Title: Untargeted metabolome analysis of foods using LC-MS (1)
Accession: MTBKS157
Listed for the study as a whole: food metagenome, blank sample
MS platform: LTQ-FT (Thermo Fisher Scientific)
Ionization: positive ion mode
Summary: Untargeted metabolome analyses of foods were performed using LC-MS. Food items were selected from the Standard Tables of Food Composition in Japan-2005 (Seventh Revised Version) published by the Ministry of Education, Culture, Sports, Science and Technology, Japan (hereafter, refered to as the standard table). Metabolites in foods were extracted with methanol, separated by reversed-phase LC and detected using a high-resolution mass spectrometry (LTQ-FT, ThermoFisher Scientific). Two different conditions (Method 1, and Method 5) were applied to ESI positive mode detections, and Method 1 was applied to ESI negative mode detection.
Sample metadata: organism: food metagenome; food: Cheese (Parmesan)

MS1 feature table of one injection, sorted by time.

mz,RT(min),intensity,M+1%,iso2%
856.043,43.70,3.9e5,-,-
855.900,43.70,3.5e5,-,-
926.504,43.70,3.3e5,-,-
628.348,43.70,3.2e5,-,-
1122.614,43.73,1.4e6,-,-
1122.185,43.73,1.4e6,13,-
546.301,43.73,1.2e6,71,-
982.164,43.73,7.3e5,-,-
998.216,43.73,6.9e5,116,-
1121.897,43.73,4.2e5,94,-
981.911,43.73,4.0e5,126,-
1308.884,43.73,3.9e5,228,-
825.207,43.73,3.9e5,59,-
597.330,43.73,3.8e5,-,-
547.054,43.73,3.7e5,-,-
873.145,43.73,3.6e5,-,-
856.186,43.73,3.2e5,-,-
856.330,43.73,3.0e5,-,-
1198.038,43.73,3.0e5,-,-
1197.856,43.73,2.8e5,-,-
873.034,43.73,2.8e5,113,-
1198.260,43.73,2.7e5,-,-
1122.043,43.75,8.5e5,32,-
794.118,43.75,7.8e5,125,-
825.708,43.75,6.9e5,-,-
982.289,43.75,6.1e5,-,-
982.039,43.75,5.2e5,62,-
982.664,43.75,4.1e5,-,-
1091.600,43.75,3.7e5,108,-
965.200,43.75,3.3e5,-,-
1308.714,43.75,2.8e5,234,-
1007.507,43.78,3.5e5,103,-
1158.035,43.78,3.0e5,-,-
1067.142,43.78,2.9e5,-,-
1108.539,43.81,2.6e5,94,-
912.509,43.84,4.8e5,-,-
547.962,43.87,1.1e6,85,-
618.999,43.87,9.5e5,98,-
1386.719,43.87,5.3e5,-,-
1386.593,43.87,4.9e5,-,-
1386.347,43.87,2.9e5,193,-
1028.732,43.87,2.8e5,-,-
1232.526,43.87,2.6e5,-,-
656.852,43.89,5.4e5,71,-
1386.467,43.89,5.1e5,-,-
912.342,43.89,4.5e5,110,-
1157.590,43.89,3.9e5,65,-
1013.149,43.89,3.3e5,60,-
782.293,43.89,3.2e5,-,-
1232.862,43.89,2.9e5,-,-
1028.567,43.89,2.6e5,-,-
555.294,43.92,1.2e6,55,-
782.150,43.92,4.1e5,-,-
1386.970,43.92,3.9e5,-,-
912.175,43.92,2.8e5,179,-
1112.217,43.95,5.1e5,-,-
1013.750,43.95,5.0e5,-,-
1112.016,43.95,4.2e5,-,-
717.749,43.95,4.0e5,167,-
1046.967,43.95,3.5e5,-,-
1111.816,43.95,3.2e5,83,-
1266.434,43.95,3.0e5,-,-
794.583,43.98,6.9e5,-,-
926.681,43.98,6.8e5,212,-
794.727,43.98,6.5e5,-,-
1013.547,43.98,6.2e5,-,-
1013.347,43.98,5.6e5,-,-
794.870,43.98,5.4e5,-,-
1112.418,43.98,4.6e5,-,-
795.013,43.98,4.3e5,-,-
1047.165,43.98,3.4e5,-,-
1013.950,43.98,3.0e5,-,-
1046.764,43.98,2.9e5,-,-
926.847,44.00,9.8e5,127,-
581.332,44.00,4.1e5,-,-
794.440,44.00,4.0e5,-,-
1112.616,44.00,3.0e5,-,-
1047.366,44.00,2.7e5,-,-
581.083,44.03,8.4e5,-,-
580.832,44.03,6.4e5,62,-
613.845,44.06,1.2e6,-,-
817.123,44.06,7.0e5,152,-
664.124,44.06,3.3e5,-,-
490.876,44.06,3.1e5,-,-
774.109,44.06,2.8e5,133,-
552.798,44.12,7.3e5,45,-
1075.584,44.12,4.1e5,-,-
1075.020,44.15,9.6e5,-,-
736.729,44.15,8.8e5,111,-
553.049,44.15,7.5e5,-,-
1075.163,44.15,6.6e5,-,-
1075.305,44.15,6.5e5,-,-
1253.859,44.15,4.8e5,196,-
940.895,44.15,4.3e5,-,-
940.642,44.15,3.3e5,99,-
1135.949,44.18,5.4e5,165,-
940.768,44.18,4.8e5,-,-
1074.875,44.18,4.5e5,27,-
973.957,44.18,3.5e5,-,-
974.245,44.18,3.4e5,-,-
747.018,44.21,1.1e6,-,-
747.219,44.21,7.7e5,-,-
1075.450,44.21,5.8e5,-,-
974.100,44.21,4.2e5,-,-
933.271,44.21,4.2e5,100,-
1135.783,44.21,4.0e5,239,-
746.617,44.21,3.8e5,48,-
941.020,44.21,3.6e5,-,-
747.419,44.21,3.5e5,-,-
746.818,44.24,7.4e5,-,-
850.952,44.26,1.1e6,-,-
850.702,44.26,1.0e6,57,-
1049.965,44.26,4.8e5,-,-
850.451,44.26,4.5e5,66,-
1050.166,44.26,3.3e5,-,-
672.378,44.29,5.8e5,129,-
1049.765,44.29,4.7e5,-,-
1159.472,44.29,3.9e5,-,-
1049.564,44.29,3.1e5,79,-
673.130,44.29,3.0e5,-,-
676.343,44.29,2.8e5,96,-
993.980,44.29,2.7e5,-,-
1050.369,44.29,2.7e5,-,-
672.628,44.32,8.8e5,-,-
1159.143,44.32,4.8e5,-,-
204.123,44.34,9.4e5,10,-
622.350,44.34,8.6e5,-,-
1390.770,44.34,3.8e5,-,-
1390.970,44.34,3.6e5,-,-
993.837,44.34,3.5e5,-,-
993.691,44.34,3.3e5,-,-
984.737,44.34,2.9e5,-,-
822.191,44.37,7.4e5,60,-
828.464,44.37,5.7e5,143,-
821.940,44.37,4.3e5,149,-
886.364,44.37,3.7e5,-,-
806.058,44.37,3.1e5,-,-
921.151,44.37,3.1e5,105,-
1391.171,44.37,3.0e5,-,-
805.783,44.37,2.9e5,-,-
1231.353,44.37,2.9e5,-,-
886.263,44.37,2.8e5,-,-
403.205,44.40,7.9e5,-,-
1265.804,44.40,5.4e5,-,-
886.462,44.40,4.2e5,-,-
1266.089,44.40,4.2e5,-,-
1265.945,44.40,3.7e5,-,-
984.514,44.40,3.6e5,-,-
204.122,44.40,3.6e5,-,-
805.875,44.40,3.4e5,-,-
1231.211,44.40,2.9e5,-,-
1233.495,44.40,2.8e5,-,-
1105.380,44.40,2.7e5,-,-
1105.581,44.40,2.6e5,-,-
806.377,44.42,1.2e6,50,12
1265.659,44.42,4.9e5,-,-
1107.578,44.42,4.0e5,-,-
1107.703,44.42,3.5e5,-,-
1265.516,44.42,3.1e5,-,-
268.810,44.45,1.0e6,36,-
403.213,44.45,5.3e5,34,-
1266.232,44.45,3.7e5,-,-
805.965,44.45,3.2e5,-,-
1015.701,44.45,3.0e5,-,-
690.539,44.45,2.7e5,-,-
613.815,44.45,2.7e5,-,-
1132.783,44.45,2.7e5,-,-
828.395,44.45,2.6e5,-,-
1138.409,44.50,4.0e5,-,-
1138.207,44.50,3.1e5,-,-
898.556,44.50,3.1e5,52,-
1138.008,44.50,2.7e5,51,-
693.067,44.53,6.8e5,112,-
888.631,44.53,3.5e5,-,-
806.350,44.53,2.8e5,-,-
888.464,44.53,2.7e5,93,-
1138.610,44.53,2.7e5,-,-
950.622,44.53,2.6e5,-,-
740.865,44.55,1.2e6,86,-
1068.952,44.55,4.5e5,-,-
520.303,44.55,3.9e5,-,-
520.051,44.55,3.6e5,33,-
1221.803,44.55,3.6e5,-,-
912.973,44.55,3.1e5,-,-
1066.156,44.55,3.0e5,-,-
1221.519,44.58,5.2e5,-,-
950.294,44.58,3.7e5,-,-
348.216,44.58,3.7e5,39,-
1068.824,44.58,3.6e5,-,-
1221.660,44.61,6.9e5,-,-
1164.633,44.61,6.1e5,-,-
1069.077,44.61,5.3e5,-,-
1164.489,44.61,5.2e5,-,-
1221.947,44.61,5.0e5,-,-
1221.374,44.61,4.5e5,-,-
1164.203,44.61,4.5e5,-,-
1019.057,44.61,4.1e5,-,-
905.829,44.61,3.2e5,85,-
1221.230,44.61,3.2e5,48,-
1164.780,44.61,3.1e5,-,-
